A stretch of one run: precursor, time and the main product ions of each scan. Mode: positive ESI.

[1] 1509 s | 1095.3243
1075.8947 31
1074.8085 100
1068.7501 55
1044.8113 20
1039.5338 60
1038.0599 32
998.8557 37
925.9272 33
699.3743 29
249.1326 19

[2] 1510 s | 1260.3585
1244.6846 74
1244.0236 100
1243.0294 78
1227.0333 36
1226.1954 46
1215.7302 52
1215.1215 39
1210.8726 56
1209.0289 18
1208.0432 32
1206.8224 21
1204.6993 36
1202.4122 17
1145.5708 16
1127.7061 29
1083.9044 23
978.6504 23
862.7463 21

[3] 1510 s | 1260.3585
1243.0657 13
1241.8787 44
1238.8960 29
1230.7616 34
1228.1471 14
1215.4558 33
1214.7285 100
1211.0771 20
1209.8555 53
1209.0537 19
1204.2766 48
1174.6383 38
1089.7295 30
1063.6327 65
756.4537 36
668.8293 11

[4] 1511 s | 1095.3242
1080.0217 98
1077.7562 51
1077.1195 74
1075.9075 33
1057.8832 30
1047.1316 15
1035.9785 18
1032.4519 100
1024.7921 47
982.8881 27
938.0936 18
884.7548 29
784.5869 29
769.4172 29
489.4509 14
458.4951 13
423.3643 15
422.2251 23

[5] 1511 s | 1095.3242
1078.8134 21
1077.8051 38
1075.8983 100
1074.8661 43
1062.6436 9
1059.7937 13
1059.1062 7
1051.7053 4
1049.6080 10
1040.2134 16
1037.2400 15
1010.6292 15
966.6069 7
948.6971 4
619.5709 6
501.3550 14

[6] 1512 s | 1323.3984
1165.0956 5
881.7617 4
841.8139 5
614.9140 5
501.5107 4
437.6923 5
432.2062 4
418.4793 4
371.3513 4
364.7145 4
311.0961 6
238.0810 15
237.0798 100
225.0390 6
223.0653 12
207.0685 8
175.1035 4
163.0618 5

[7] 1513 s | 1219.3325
1147.9572 4
1129.9124 4
1100.4033 4
1099.1411 4
974.1996 4
829.9479 5
813.8203 3
799.9442 3
792.1012 3
639.0287 3
595.2490 3
341.0196 4
239.0766 13
238.0805 18
237.0796 100
223.0653 7
221.0838 6
202.0828 3

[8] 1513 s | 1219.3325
1187.1674 59
1113.3816 55
964.0659 23
609.1749 22
503.1109 47
446.3250 26
445.2309 29
431.1636 33
429.1005 100
385.2461 32
373.1130 23
372.1262 23
371.3270 33
356.1236 39
355.0920 100
341.1252 31
311.1302 69
281.0493 47

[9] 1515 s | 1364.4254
1347.9755 100
1347.0491 50
1332.0004 26
1329.9260 64
1321.3344 22
1314.1392 53
1305.8243 19
1217.7446 49
1178.4701 36
1066.1245 28
1028.1993 16
1015.1282 46
990.7819 58
915.8488 42
908.0873 25
883.8663 16
819.3647 28
341.1684 24

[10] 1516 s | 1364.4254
1347.2605 44
1345.9727 56
1335.9310 52
1329.5594 48
1315.5458 37
1311.9821 46
1307.2172 99
1304.0314 37
1302.2600 43
1279.4648 37
1278.7192 100
1275.2744 44
1241.2471 48
1238.8174 79
1234.8208 92
1153.0031 56
1122.4613 41
1037.0145 47

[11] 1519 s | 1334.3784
1302.9871 53
1291.7069 35
1286.2379 27
1283.1282 50
1280.9637 37
1277.4110 52
1250.4822 22
1243.1229 8
1192.9501 39
1113.4608 28
964.5417 14
955.4850 100
926.9025 15
908.0012 24
766.3734 12
505.2476 22
313.1596 18

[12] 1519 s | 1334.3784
1316.3999 100
1303.9722 58
1299.8180 19
1285.4435 92
1277.0519 54
1274.1041 43
1253.1434 45
1247.2736 53
1218.1831 31
1166.2795 37
1121.0302 26
1038.4991 27
1015.0543 30
779.6357 25
756.3976 27
496.7451 20
442.9066 38
429.0602 52

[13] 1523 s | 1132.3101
1115.1675 45
505.1314 36
504.0532 16
503.0027 16
433.0553 24
432.0936 32
431.0699 100
430.0795 55
429.0664 61
358.1991 22
357.0421 67
356.1214 59
355.0623 59
343.0750 16
341.9824 21
341.0547 21
283.0291 17
281.0630 24

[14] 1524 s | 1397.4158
1271.6449 3
1136.2908 4
900.7504 3
876.2150 3
655.7393 3
517.1996 3
366.9664 3
313.0985 4
287.2707 3
281.0530 3
239.0780 8
238.0810 17
237.0799 100
225.0456 3
223.0640 15
207.0687 5
190.9668 3
184.0489 3

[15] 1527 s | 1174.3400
1156.1541 32
1148.8944 29
1143.6327 33
1125.4998 53
1124.5734 100
1043.9531 50
952.4230 20
730.5333 11
371.2353 15

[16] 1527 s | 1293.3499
1261.4388 100
757.2056 20
608.2134 18
505.2089 30
504.1462 26
503.1412 27
460.1818 20
459.1728 19
431.1837 34
430.1086 21
429.1304 49
385.2616 23
371.1178 21
357.2268 18
356.1156 41
355.1057 67
325.1576 18
311.1671 46

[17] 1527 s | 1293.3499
1260.3673 71
978.4003 21
830.3377 37
756.2226 20
608.1749 28
607.2454 25
533.1758 29
504.1859 31
503.0903 47
459.1960 22
430.1150 50
429.0856 100
371.1939 29
356.1048 38
355.0089 85
341.0425 29
311.1137 50
281.0832 35

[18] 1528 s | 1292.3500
1259.2115 65
977.2814 19
903.1087 41
829.1980 25
755.1634 21
681.2294 23
607.1418 32
533.0890 21
503.0033 43
459.0700 23
445.0485 15
429.0728 100
385.0231 29
371.0063 30
354.9965 81
340.9742 33
311.0617 50
280.9931 28

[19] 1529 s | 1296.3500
1263.2279 100
1189.2802 16
907.3331 22
608.1547 27
505.1265 30
502.9905 16
430.2147 42
429.2026 47
387.1456 22
385.0330 23
373.1050 20
371.1017 18
357.1003 23
356.2141 25
355.2360 24
343.0075 27
340.9920 18
311.1543 21

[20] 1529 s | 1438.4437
1438.4313 100
1384.1525 24
1383.1388 35
1382.3408 54
1376.5781 12
1348.9238 16
1257.8859 40
335.0844 43

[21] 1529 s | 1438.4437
1419.8018 37
1400.8876 6
1394.1230 6
1390.2000 25
1389.0237 44
1378.6152 28
1376.5973 77
1373.0192 20
1353.8363 27
1301.4083 100
1248.4512 28
1209.8281 7
1203.7883 17
1167.7682 37
1061.8270 20
355.2474 12

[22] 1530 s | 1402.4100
977.2829 21
891.7715 13
882.8530 19
855.1570 15
840.3835 16
814.0092 16
566.1749 17
532.3854 17
357.7112 14
286.0314 14
275.6970 17
270.1319 16
239.0766 51
238.0801 44
237.0796 100
220.8796 15
188.9992 18
91.0886 14

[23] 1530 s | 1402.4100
1353.5184 100
1352.7010 35
1351.5577 12
1339.3320 2
1131.3727 3
1130.3523 3
1129.4468 2

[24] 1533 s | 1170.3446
1115.1024 76
1113.9479 86
1108.8346 79
1107.7239 57
1085.9751 21
1000.4693 31
952.2028 32
946.6279 40
914.6517 100
580.5441 15
529.4507 69

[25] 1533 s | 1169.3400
1159.8453 51
1152.9135 11
1151.8412 58
1134.8503 59
1133.7800 15
1125.9003 13
1113.9122 100
1109.6086 30
1078.8649 32
1029.8491 51
1026.2723 42
995.1246 53
930.6849 29
834.3348 13
540.2549 31
533.3100 17
529.2726 21
341.7306 19

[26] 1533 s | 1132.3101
1115.3320 79
1114.0983 20
505.0897 24
504.1053 34
503.1766 23
433.1625 21
432.0459 30
431.0656 68
430.0097 71
429.1631 54
358.1094 32
357.0927 56
356.0819 63
355.0712 100
342.9456 32
340.9781 41
282.0901 34
281.1116 56

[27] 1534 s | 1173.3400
1156.0961 28
1155.0056 16
1130.4359 44
1088.2194 100

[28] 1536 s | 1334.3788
1316.8097 36
1298.5859 68
1279.2061 53
1278.2546 56
1274.2473 100
1248.5638 41
1202.0532 66
1196.8032 25
1170.5652 55
1136.3015 33
1112.8293 51
1111.2228 31
1106.1038 33
1103.6731 63
1043.0503 28
1006.1327 73
715.1935 43
507.4361 31

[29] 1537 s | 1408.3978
1393.1697 33
1390.2749 78
1372.2345 68
1371.1180 34
1360.5081 80
1349.1637 28
1345.9335 100
1324.5170 34
1290.8096 30
1232.1472 49
1219.7198 23
1217.9287 46
1187.2135 57
1089.7266 24
979.3715 30
964.1693 44
816.8751 30
503.2403 38

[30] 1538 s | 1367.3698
361.0280 6
359.0309 9
355.0687 13
342.0220 7
341.0203 15
299.0625 13
282.0543 6
281.0507 24
274.7103 5
238.0804 14
237.0801 100
225.0444 13
223.0634 13
221.0851 20
207.0685 8
207.0357 6
198.1215 5
149.0454 18

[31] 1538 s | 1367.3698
1335.3597 100
1334.3644 12
682.6240 9
505.2081 20
504.1492 24
503.1658 49
459.0598 12
431.1324 30
430.1660 41
429.0808 83
357.2295 18
356.1237 29
355.1065 88
341.0969 19
326.9639 9
325.0386 12
311.1890 21
281.0299 12

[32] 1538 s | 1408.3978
1400.2081 63
1392.7174 49
1391.3429 31
1389.3875 100
1371.8146 28
1359.5992 28
1347.1537 21
1342.5237 56
1260.8655 50
1152.6112 27
1124.5367 22
1070.0059 54
1063.5157 30
1032.8588 40
976.1484 26
920.8571 21
830.5708 28
755.4427 27

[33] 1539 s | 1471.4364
311.0993 3
281.0514 5
239.0759 8
238.0802 17
237.0799 100
225.0450 5
224.0652 3
223.0644 15
221.0875 2
207.0690 11
207.0326 4
163.0599 4
149.0456 4

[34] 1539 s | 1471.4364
1423.2990 100
1422.4989 51
1421.7501 21
1201.2505 7
1200.2959 4
1199.1653 2
1127.2985 2

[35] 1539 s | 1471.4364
311.0992 4
281.0525 2
238.0801 14
237.0798 100
225.0436 5
223.0641 15
221.0845 4
207.0693 9
207.0332 2
163.0612 6
149.0449 4

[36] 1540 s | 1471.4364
1422.4382 100
1421.6274 65
1420.6798 20
1200.4175 7
1199.5361 5
1126.4066 3
1125.6790 2

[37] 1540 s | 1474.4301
311.0999 4
299.0637 2
281.0513 3
239.0764 20
238.0806 27
237.0800 100
225.0448 5
224.0641 3
223.0644 16
221.0852 3
207.0695 9
207.0324 3
163.0606 6
149.0454 4

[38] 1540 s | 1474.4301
1425.2838 100
1424.2870 93
1423.1456 9
1422.2594 3
1203.2737 4
1202.2911 4
1201.4319 3
1128.3011 2

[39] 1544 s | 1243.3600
1226.8827 100
1226.1941 40
1225.0005 98
1158.1171 22
795.6174 20
577.8012 21
323.2153 78

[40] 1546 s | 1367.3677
873.1332 3
795.0070 3
728.5082 3
598.4027 3
355.0735 3
341.0184 3
311.0963 3
285.0085 3
281.0507 6
238.0795 20
237.0798 100
225.0428 5
223.0636 11
207.0690 8
207.0333 3
163.0596 4
149.0444 3
148.0045 3

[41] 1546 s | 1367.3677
1335.3934 33
1334.5212 63
1333.9109 35
1209.4316 28
978.4443 27
904.3024 32
756.2802 32
608.2678 26
607.1481 31
503.1700 72
459.3114 40
430.0331 37
429.0207 100
356.2041 31
355.1200 85
325.0727 31
311.1819 54
281.0318 33

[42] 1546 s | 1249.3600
1236.8658 21
1231.1118 57
1226.1124 100
1213.8848 75
1207.3079 17
1200.1676 64
1198.5295 40
1191.8875 42
1191.0554 12
992.7089 23
950.1876 21
607.4387 21
354.9823 16
285.0323 14

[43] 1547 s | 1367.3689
858.2295 5
360.9734 5
281.0510 7
253.0560 5
245.8182 5
241.8410 5
239.0777 13
238.0805 27
237.0797 100
223.0638 19
221.8357 8
207.0696 8
148.8439 5
121.1590 4
111.1237 5

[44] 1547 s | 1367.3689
1337.3448 20
1336.2164 100
1335.1584 26
1054.1660 21
980.3097 22
755.0599 19
608.1897 30
503.1850 30
431.1461 27
430.0287 47
429.0165 63
371.0603 31
357.1280 20
356.1632 25
355.0646 45
341.0786 18
313.1489 22
311.1110 43

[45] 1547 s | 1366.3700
1333.2074 70
1317.1061 17
1051.1752 43
977.2219 38
903.2604 20
829.3214 21
755.0632 30
681.0958 37
607.2561 27
503.0128 33
459.0931 16
445.1523 20
429.0335 85
371.1060 30
355.0071 100
341.0569 33
311.1237 56
281.0427 18

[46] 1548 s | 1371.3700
1227.8379 7
1058.3950 9
925.5648 7
681.0240 9
516.1513 7
491.5583 8
440.4141 7
404.4149 8
362.9854 8
339.3688 7
312.0358 7
289.6958 8
239.0780 34
238.0800 43
237.0801 100
223.0660 15
221.0881 9
218.8319 8

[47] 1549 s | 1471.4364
1357.3160 4
1242.8934 4
1146.4873 5
1057.9530 5
1045.3777 5
998.5930 4
884.3355 5
742.7376 5
628.5154 5
374.4415 4
352.0024 4
350.3116 4
281.0531 5
238.0812 20
237.0800 100
223.0639 13
215.2319 5
137.9683 4

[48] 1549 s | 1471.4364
1284.8918 5
1136.0626 3
1118.5145 3
869.0754 4
818.9131 4
710.2500 4
632.6089 4
607.6852 4
506.9158 4
341.0176 5
311.0982 8
308.1049 4
298.0009 4
238.0815 13
237.0801 100
225.0414 4
223.0644 18
207.0696 8

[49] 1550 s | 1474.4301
1425.3179 100
1424.3076 23
1423.0514 3
1203.2561 4
1202.2208 3
1129.2162 3

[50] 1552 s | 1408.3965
1391.6042 30
1390.2106 31
1360.4070 100
1353.7103 20
1351.2871 32
1346.5067 28
1323.8999 10
1323.1333 14
1262.0414 34
1251.1035 9
1213.4769 10
1174.5254 10
1124.9968 31
1089.5978 28
1019.7676 33
785.9417 17
618.4510 13
446.2856 24

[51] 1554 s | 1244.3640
1226.9042 25
1226.1794 100
1218.0480 13
1208.9924 77
1206.6490 19
1201.0873 49
1198.7202 18
1195.7051 34
1125.9268 21
1040.1619 37
917.5664 26
784.1574 31
614.8419 14
449.3033 20

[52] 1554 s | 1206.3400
1189.2675 55
507.1396 36
506.2172 38
505.1884 100
504.1206 64
503.2057 35
433.2142 36
431.2119 98
430.1613 87
429.1453 99
357.0656 87
356.1118 50
355.0905 76
343.0052 39
327.1356 34
283.1732 32
282.0679 39
281.0437 64

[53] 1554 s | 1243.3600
1240.5189 18
1226.9182 11
1226.1167 77
1225.1206 100
1217.1003 7
1214.6892 3
1212.6331 24
1204.0292 3
1195.9160 4
1184.3087 8
1183.6837 11
1160.2434 4
1139.3448 9
1113.8939 2
1112.0048 6
1093.6307 19
693.4039 13
566.4481 5

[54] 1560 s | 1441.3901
1410.3442 3
966.4030 3
738.8401 4
594.4802 3
525.5082 3
469.7180 3
438.7591 3
374.3008 3
341.0182 4
321.1043 4
281.0545 5
239.0792 7
238.0812 17
237.0799 100
223.0641 15
221.0849 6
207.0682 9
163.0605 4

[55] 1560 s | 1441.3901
1410.5184 27
1409.5184 39
1408.9016 18
1127.3104 34
1125.9675 21
1053.3610 32
681.2615 22
608.2533 20
503.1692 31
461.1778 23
431.1559 35
430.0944 18
429.0539 79
385.1289 26
357.1652 22
355.1470 100
341.0657 26
311.2110 31

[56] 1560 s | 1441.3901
1288.9144 3
1263.9534 3
1119.7887 3
640.3929 3
601.1541 3
355.0686 4
341.0211 6
285.0089 4
281.0541 5
238.0808 14
237.0798 100
225.0409 3
223.0643 13
221.0839 4
207.0692 9
184.9201 3
163.0587 5
149.0447 4

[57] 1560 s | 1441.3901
1408.1274 92
1126.3931 54
1125.5796 46
1051.3580 40
978.2896 45
977.2662 40
903.3503 48
830.2562 40
681.2800 36
607.1323 74
503.1161 34
430.1410 50
429.0555 87
371.0342 35
356.0764 53
355.0338 100
341.0888 34
311.0531 49

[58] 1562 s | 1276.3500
1259.2814 11
1258.6005 5
1243.2828 3
577.0236 9
503.0750 55
429.0579 93
414.9916 8
369.1445 4
358.9547 5
355.0411 100
340.9834 28
327.0182 4
324.9561 10
299.0574 4
295.0802 3
281.0349 32
266.9682 6
265.0013 2

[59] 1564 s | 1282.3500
1265.2059 52
507.2158 34
506.1517 38
505.0721 70
433.1067 44
432.0701 56
431.0770 100
430.0632 45
429.0555 46
358.1445 62
357.0726 82
356.0974 65
355.1028 66
343.1054 29
341.0753 33
282.9931 35
282.1066 31
280.9617 41

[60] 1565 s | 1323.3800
1305.2264 23
1274.3971 100
1262.6671 28
1086.3975 31
1038.7860 17
975.9526 8
932.0270 58
919.4485 7
906.1429 8
903.2795 25
805.4717 32
504.1990 8
413.1859 22
341.0600 7

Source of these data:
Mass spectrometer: LTQ Velos ETD
Method: lipidomics LC-MS/MS positive mode
Run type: pooled QC
Dataset: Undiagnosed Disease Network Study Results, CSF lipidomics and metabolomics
